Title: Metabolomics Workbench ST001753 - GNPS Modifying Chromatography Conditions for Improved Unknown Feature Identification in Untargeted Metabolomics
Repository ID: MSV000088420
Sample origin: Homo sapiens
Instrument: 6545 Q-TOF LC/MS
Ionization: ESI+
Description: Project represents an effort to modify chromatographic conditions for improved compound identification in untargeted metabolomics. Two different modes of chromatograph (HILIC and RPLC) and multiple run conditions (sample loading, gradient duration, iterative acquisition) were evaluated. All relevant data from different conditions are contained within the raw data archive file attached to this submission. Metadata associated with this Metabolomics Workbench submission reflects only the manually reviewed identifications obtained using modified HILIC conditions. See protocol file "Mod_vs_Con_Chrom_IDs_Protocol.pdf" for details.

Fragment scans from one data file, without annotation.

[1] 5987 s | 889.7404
854.7303,1000 259.2055,208 629.5494,199 578.5208,150 572.4739,115 598.4861,112 855.7340,98 597.4844,79 260.2067,66 571.4724,64 577.5132,56 630.5563,56 317.2082,47 576.5019,45 261.2179,42 339.2888,39 604.5351,39 241.1927,38 836.7209,38 573.4807,32 149.1324,31 363.2845,28

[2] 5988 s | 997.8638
100.1116,1000 101.1160,291 997.8551,102 102.1260,91 88.1124,47 83.0878,34 629.4539,33 142.0915,32 369.3546,31 417.3410,24 515.3936,23 86.0948,22 184.0769,21 780.6394,21 55.0534,21 979.6788,20

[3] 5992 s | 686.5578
686.5521,1000 317.2050,403 319.2199,166 207.2076,159 369.3486,139 651.5903,109 318.2105,96 87.0429,81 191.1812,75 370.3490,70 133.0981,69 133.0830,65 243.2023,59 161.1301,58 395.3253,42 301.2172,35 343.0074,32 441.3857,32 147.1125,30 137.1284,27 430.0761,24 270.1129,23

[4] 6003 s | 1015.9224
369.3509,1000 1015.9188,755 370.3546,74 135.1141,62 647.5662,55 161.1327,54 243.2057,52 69.0707,41 97.1004,40 100.1116,38 75.0983,33 687.5724,33 125.1310,32 81.0701,29 83.0846,28 525.3616,26 179.1771,25 727.6292,24 71.0865,24 121.0991,22 127.1465,22 577.4973,22

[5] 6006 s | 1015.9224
369.3497,1000 1015.9208,898 161.1303,96 370.3524,88 647.5746,66 100.1101,66 81.0686,48 137.1323,48 180.1825,48 83.0845,43 130.1581,41 367.3304,41 135.1154,40 287.2697,37 877.7758,35 105.0669,34 463.4266,34 111.1157,33 633.5408,32 277.2130,31 123.1184,31 46.0646,30

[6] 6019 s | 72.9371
55.9343,1000 44.0501,449 72.9379,403 41.0382,258 45.0331,227 44.9968,207 56.0500,119 46.0665,85 57.0320,55 70.0655,48 42.0346,42 55.0166,25

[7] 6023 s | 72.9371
72.9369,1000 44.0502,804 42.0352,406 55.9342,380 70.0658,116 71.0714,97 56.0489,90 44.2832,18

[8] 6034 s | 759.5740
184.0723,1000 759.5733,369 185.0755,90 374.1534,47 81.0708,32 124.9983,25

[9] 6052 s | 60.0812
44.0502,1000 45.0581,307 60.0809,220 43.0181,28

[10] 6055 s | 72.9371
72.9377,1000 55.9354,784 44.0496,523 57.0572,251 42.0337,245 55.0549,185 56.0490,147 43.0377,125 58.0613,79 70.0648,79 45.0334,59 55.0400,32 42.2223,29 57.2127,16

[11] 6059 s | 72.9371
72.9368,1000 42.0343,604 44.0499,519 55.9342,504 56.0487,176 45.0529,109 53.0384,79 57.2389,55 44.1463,37 42.0602,18

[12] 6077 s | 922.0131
922.0104,1000 46.0656,29 639.4877,29 100.1113,22 211.2030,15 321.2376,13 625.5125,13

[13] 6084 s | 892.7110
892.7065,1000 857.7476,402 601.5118,163 579.5226,152 261.2185,139 578.5193,132 262.2238,107 600.5050,94 574.4913,83 575.4922,81 839.7367,66 577.5190,61 599.4993,54 611.4637,41 573.4875,34 858.7484,27 263.2236,26 243.2097,26 340.2948,23 339.2826,23 613.4832,22 67.0549,18

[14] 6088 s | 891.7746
856.7457,1000 578.5209,519 600.5052,414 261.2205,336 574.4896,300 599.5013,247 577.5176,238 838.7333,164 262.2233,162 573.4857,160 857.7456,85 243.2094,68 244.2113,63 601.5106,50 579.5261,39 313.2693,38 592.5325,34 631.5562,31 576.5045,31 317.2446,30 575.4989,29 314.2764,29

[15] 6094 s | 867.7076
867.7017,1000 549.4869,160 550.4944,65 578.5242,62 577.5227,39 585.4539,38 611.4645,37 575.5027,36 74.0982,26 607.4795,25 607.5543,24 547.4684,23 259.2054,23 604.5281,23 301.2115,21 163.1105,21 294.2053,20 185.1314,19 199.1470,18 215.1399,18 578.4764,18 71.0873,18

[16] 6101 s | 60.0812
44.0499,1000 45.0576,487 60.0805,88 42.0350,46 44.0747,29

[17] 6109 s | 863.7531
576.5046,1000 590.4868,725 564.4703,704 603.5343,674 566.4852,610 46.0651,479 589.4808,392 565.4807,370 592.5016,254 548.4756,230 563.4671,222 575.5017,217 618.5120,198 604.5303,196 863.7438,147 547.4700,134 159.1146,117 577.5082,102 846.7212,93 81.0686,92 316.1999,84 602.5203,79

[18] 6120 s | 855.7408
855.7328,1000 599.4968,233 625.5164,229 313.2701,195 261.2188,188 577.5085,160 573.4119,138 137.1343,137 545.4537,123 600.4975,113 317.2483,109 184.0703,104 340.2899,103 239.2265,88 403.3192,83 549.4802,80 263.2660,78 95.0844,74 837.7223,67 233.2204,66 627.5327,66 163.1472,63

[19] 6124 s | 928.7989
60.0811,1000 601.5186,429 893.7521,212 631.5639,208 629.5497,162 577.5192,153 603.5385,141 95.0841,111 318.2123,92 61.0844,79 575.5027,77 339.2835,74 263.2378,73 650.4799,67 291.2657,66 630.4861,60 269.2241,59 591.5267,57 514.3915,53 894.7288,53 141.0905,50 879.7500,49

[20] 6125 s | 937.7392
937.7319,1000 577.5198,922 903.7401,488 575.5014,173 647.4998,135 309.2202,124 603.5405,104 57.0706,94 621.4880,86 283.0174,78 283.2027,62 842.5616,59 341.3039,57 291.2107,56 267.1710,52 161.1306,50 173.0951,48 269.2259,48 623.5023,47 199.1483,46 638.4927,45 626.5244,42

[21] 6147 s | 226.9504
90.9762,1000 61.0405,176 139.8627,106 199.1418,91 171.1175,81 115.0712,46 180.8693,39 91.1214,30

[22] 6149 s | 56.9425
55.9349,1000 56.9427,637 56.0500,195 57.0528,172 56.9641,149

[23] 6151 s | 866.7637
551.5005,1000 575.5015,913 577.5164,454 549.4874,346 74.0958,205 552.5055,173 551.4556,143 831.7438,125 613.4821,108 575.5904,106 576.4974,100 88.1105,97 606.5496,96 820.4785,88 315.1882,85 790.5749,82 595.4570,76 221.1883,76 535.4814,75 239.2388,72 229.0919,69 319.2249,68

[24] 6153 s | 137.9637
53.0402,1000 81.9358,921 109.0810,310 53.0713,56

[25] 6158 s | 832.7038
601.5166,1000 549.4850,671 521.4576,640 575.5019,335 206.0176,224 602.5209,215 573.4859,202 832.7027,140 629.5496,135 522.4558,130 355.0662,127 369.3521,116 277.2136,112 257.2120,100 547.4653,99 773.5013,98 774.4985,92 400.1657,92 120.9657,82 100.1131,81 559.4260,71 756.4883,69

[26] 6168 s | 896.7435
896.7347,1000 614.4845,323 278.2194,274 602.5190,253 615.4931,234 179.1421,212 616.4987,192 277.2147,158 613.4811,129 879.7310,92 93.0700,66 321.2728,55 603.5220,53 601.5193,51 267.2136,50 89.9849,47 847.6698,42 285.2228,41 577.5130,40 615.3625,39 595.4261,37 99.0802,35

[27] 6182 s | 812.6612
184.0720,1000 467.4084,745 744.6172,210 185.0759,159 795.6512,146 595.4699,138 367.2633,134 567.4427,125 285.2145,95 468.4057,91 311.2391,88 183.1739,85 189.1241,84 493.4192,83 623.5061,73 727.5303,66 109.1029,62 187.1417,62 90.0933,59 627.5281,59 283.2346,55 86.0602,54

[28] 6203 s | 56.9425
55.9346,1000 56.9430,660 56.0500,531 56.9784,84 57.1102,40 55.9649,10 56.0835,6

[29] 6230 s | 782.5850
184.0723,1000 551.5076,182 723.4908,80 141.1651,63 725.6868,46 60.0818,40 64.9775,37 663.4617,37 185.0728,36 118.1210,35 87.0982,32 146.9815,31 361.2689,31 71.0856,30 724.4966,28 503.3993,27 504.4071,27 748.5257,26 600.5044,23 441.3075,23 775.5455,23 441.2220,22

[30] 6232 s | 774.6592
551.5032,1000 501.3952,587 774.6533,117 83.0852,112 552.5014,52 648.3539,48 181.0249,44 490.4846,37 125.1292,37 184.0704,37 564.5151,35 551.6434,35 109.0994,34 255.8755,31 502.3938,31 161.1302,28 655.4571,27 239.2386,25 521.4657,22 100.1098,22 385.2752,21

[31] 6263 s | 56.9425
55.9348,1000 56.9355,305 56.0502,298 55.9589,69 56.5858,14 56.1496,11 56.9577,11

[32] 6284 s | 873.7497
873.7441,1000 806.5602,137 616.4979,89 805.5382,82 591.5668,61 127.0710,60 96.0192,58 100.1104,57 590.4872,53 547.4698,50 686.5341,45 591.4752,41 200.9509,37 618.4996,37 740.6204,36 615.4989,33 747.4875,31 71.0852,30 776.8572,30 589.4830,30 698.6171,30 746.4773,29

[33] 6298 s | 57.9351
57.9351,1000 42.0348,108 43.0424,45 55.9346,15 41.0384,8

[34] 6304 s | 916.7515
46.0656,1000 603.5213,222 881.7623,141 619.5151,124 899.7634,114 89.0582,95 287.2329,75 259.2020,71 305.2320,70 123.1156,70 602.5261,69 242.1996,68 279.2258,68 636.2283,63 618.5059,58 616.4979,57 617.5477,51 280.2319,47 551.4970,46 601.4912,45 882.7596,43 614.4721,42

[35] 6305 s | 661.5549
661.5501,1000 293.2056,122 89.0588,30 626.5052,20 109.1027,19 187.1492,19 455.3205,17 85.0642,17 358.1516,14 367.3353,14 525.7929,12 369.0323,11 123.0823,11 341.3000,11 243.2075,10 184.0680,9 369.3397,8 484.2939,7 294.2024,6 369.3568,5

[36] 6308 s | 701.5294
701.5267,1000 184.0722,89 88.0483,87 685.3785,63 661.5489,41 642.3588,38 683.6674,34 187.1487,32 369.3431,28 350.2365,25 449.3753,23 273.1793,19 662.3802,18 681.1775,16 369.8145,12 519.8036,10 233.2246,9 333.7242,8 681.4240,8

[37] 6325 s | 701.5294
701.5261,1000 81.0704,166 184.0707,102 401.3672,77 671.5836,69 64.9777,34 620.9459,29 323.8373,28 577.7175,26 421.0636,23 619.8076,19 629.5363,14 597.3177,11 404.9575,9 639.3555,8 699.9028,6

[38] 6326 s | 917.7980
46.0659,1000 917.7956,390 261.2192,183 883.7665,165 599.5060,103 277.2128,87 872.7266,85 603.5218,77 47.0694,76 601.5112,61 243.2088,52 605.5539,52 180.1465,46 287.2330,43 577.5238,42 187.1482,39 882.7502,35 578.5172,34 580.5360,34 626.5148,34 884.2460,33 884.5250,31

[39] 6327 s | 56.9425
56.9414,1000 41.0386,998 42.0349,374

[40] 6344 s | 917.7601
46.0659,1000 883.7664,109 599.5007,83 277.2112,77 605.5527,72 590.4898,68 882.7572,64 601.5166,63 577.5127,56 657.5737,40 635.4550,35 616.5016,31 226.9462,30 578.5171,30 83.0876,29 580.5330,26 287.2322,24 576.4946,24 872.7375,23 579.5312,23 633.4285,23 261.2201,22

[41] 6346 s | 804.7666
522.5234,1000 804.7767,547 540.5328,511 390.1474,477 786.7719,461 523.5291,177 504.5128,159 264.2650,155 284.2929,146 302.3015,131 787.7695,94 745.4800,92 746.4858,86 566.5456,74 530.5180,61 603.5279,52 283.2884,52 520.5093,50 521.4518,48 256.2612,43 536.4588,43 685.4728,41

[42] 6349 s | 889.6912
889.6871,1000 616.4996,384 277.2145,308 578.5195,283 590.4833,266 872.7385,237 615.4946,171 278.2205,159 589.4827,121 577.5161,80 317.2045,60 591.4864,32 617.5056,27 592.4901,27 595.4700,25 151.1111,25 221.1528,24 629.5501,24 259.2016,21 261.2171,20 166.0915,19 873.6914,16

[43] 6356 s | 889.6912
889.6890,1000 616.5002,375 578.5196,235 872.7407,215 590.4824,166 615.4971,157 277.2148,140 278.2164,92 577.5194,89 589.4770,74 317.2077,62 591.4869,34 597.4863,33 227.2081,28 595.4688,28 575.5026,24 629.5502,23 125.0963,23 315.1905,22 617.5103,21 579.5197,20 180.1474,19

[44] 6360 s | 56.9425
55.9342,1000 56.0499,332 56.9420,245 57.0760,52 56.9656,30 55.9700,10 56.0743,9

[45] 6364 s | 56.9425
56.9393,1000 41.0385,328 41.0256,189

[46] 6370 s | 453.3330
187.0358,1000 318.7925,345 408.7846,210 453.3328,194 363.7899,151 273.7940,112 90.9765,60 262.8568,41 289.7865,41 189.1579,38 172.8610,33 188.0371,32 181.0877,29 379.7772,26 335.8024,20

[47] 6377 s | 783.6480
783.6441,1000 184.0722,101 641.8000,36 717.0096,32 245.2244,32 100.1136,29 369.3500,25 376.9561,23 583.4564,23 80.9744,23 303.2274,22 158.9648,21 95.0857,21 626.5099,20 58.0736,19 693.4299,15 723.4790,14 641.3284,13 236.2361,12 725.5019,12 603.5896,11 362.2555,11

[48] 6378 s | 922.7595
922.7468,1000 100.1114,693 46.0664,65 603.5256,37 366.1739,31 83.0881,30 257.9467,29 666.5093,26 358.9191,25 650.7759,22 55.0544,21 446.8862,21 565.9601,20 319.2250,20 96.0915,19 639.4794,18 642.5175,18 599.4974,18 225.0290,17 271.9734,16 193.1470,16 663.5255,15

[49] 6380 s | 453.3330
187.0360,1000 318.7916,208 453.3318,200 363.7872,173 408.7802,53 273.7911,50 262.8549,48 273.7678,39 188.0399,26 385.1822,26 321.8827,20

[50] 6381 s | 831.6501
831.6429,1000 773.5083,89 57.0713,72 772.4776,55 184.0742,50 609.4982,46 378.2275,45 542.1598,41 226.9494,40 746.4688,39 685.5378,38 46.0662,38 459.3532,34 798.0222,34 603.5162,33 268.1155,32 85.0629,29 623.4963,27 185.0762,25 512.3143,25 549.3734,22 795.6484,20

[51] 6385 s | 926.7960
877.7290,1000 597.4852,966 492.2133,527 226.9494,465 317.2445,411 878.7323,372 111.0798,368 213.1594,327 869.7155,302 599.5060,284 315.2579,251 627.5239,221 184.0657,204 93.0689,198 413.3808,194 46.0659,187 641.5050,180 780.5446,178 578.5129,177 599.5396,173 602.5077,167 709.5405,167

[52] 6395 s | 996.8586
100.1126,1000 996.8520,330 292.0784,68 897.7462,66 615.4993,58 120.1491,48 363.2722,46 933.8063,36 101.1150,27 646.5384,26 951.7440,24 46.0659,20

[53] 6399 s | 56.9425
56.9423,1000 42.0343,259

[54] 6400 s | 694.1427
694.1402,1000 295.2282,263 369.3535,211 64.0570,170 226.9424,158 600.1011,131 336.9154,130 387.2913,123 195.0995,117 675.6091,92 294.9666,75 100.1089,60 219.2033,39 597.8354,37 567.8660,33 200.9474,32 637.0001,29 369.7101,16

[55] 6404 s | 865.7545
592.5006,1000 552.5049,331 591.4932,295 578.5156,252 566.4791,216 577.5186,132 605.5448,110 565.4777,104 551.4985,103 865.7656,95 797.6534,84 848.7375,77 293.1678,70 593.4934,69 266.2498,58 550.4900,57 156.1358,53 836.6577,47 57.0691,46 591.4401,45 564.4591,44 280.2254,43

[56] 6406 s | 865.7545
592.5005,1000 591.4943,921 552.5038,801 578.5219,597 566.4813,590 551.5018,590 553.5040,245 109.0995,190 565.4814,187 138.1367,172 171.1376,169 291.1937,136 797.6574,132 577.5139,122 143.1057,111 619.5305,109 848.7572,104 163.1455,95 278.2167,91 279.2242,89 849.7594,88 605.5394,87

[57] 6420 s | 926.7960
926.7823,1000 597.4825,138 877.7238,70 60.0809,62 858.5875,45 577.5231,39 632.3715,39 615.5127,37 226.9494,36 599.4979,35 909.5346,33 877.8036,31 46.0665,29 324.9897,28 643.5142,28 908.8315,27 60.0541,27 616.5002,27 613.4722,26 165.1581,25 277.2136,22 431.3405,22

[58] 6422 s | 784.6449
784.6507,1000 184.0710,304 482.4223,51 70.0736,43 185.0751,33 780.5689,21 339.2752,18 60.0792,17 674.8328,16 602.6959,15 481.4181,13 292.1497,13 86.0970,12 369.3386,12 312.7318,12 158.9589,12 752.4384,12 287.2693,11 444.9414,11 530.4103,10 258.1048,10 467.3924,10

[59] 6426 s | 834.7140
523.4695,1000 74.0965,312 577.5197,159 184.0713,125 524.4767,121 71.0869,78 578.5092,57 535.4357,56 86.0946,52 575.4997,46 603.5293,45 561.4495,41 547.4773,37 551.4971,37 817.6974,33 217.1956,33 277.2172,29 248.0533,28 235.2004,28 563.4178,25 768.6841,24 748.5043,24

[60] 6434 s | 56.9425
54.0342,1000 56.9422,681

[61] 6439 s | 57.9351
57.9351,1000 42.0350,120 43.0424,54 56.0491,14

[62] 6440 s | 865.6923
865.6863,1000 571.4689,387 569.4583,262 849.6877,172 595.4729,91 85.0628,76 81.0685,70 597.4804,64 123.1155,62 599.5089,61 201.1594,43 852.1753,42 339.2848,41 243.2030,35 797.6425,32 525.4686,31 165.1569,31 443.3260,29 293.2080,28 261.2186,28 525.7767,26 259.2055,26

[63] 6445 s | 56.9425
55.9347,1000 56.9422,556 56.0495,329 57.4342,29 56.4353,14
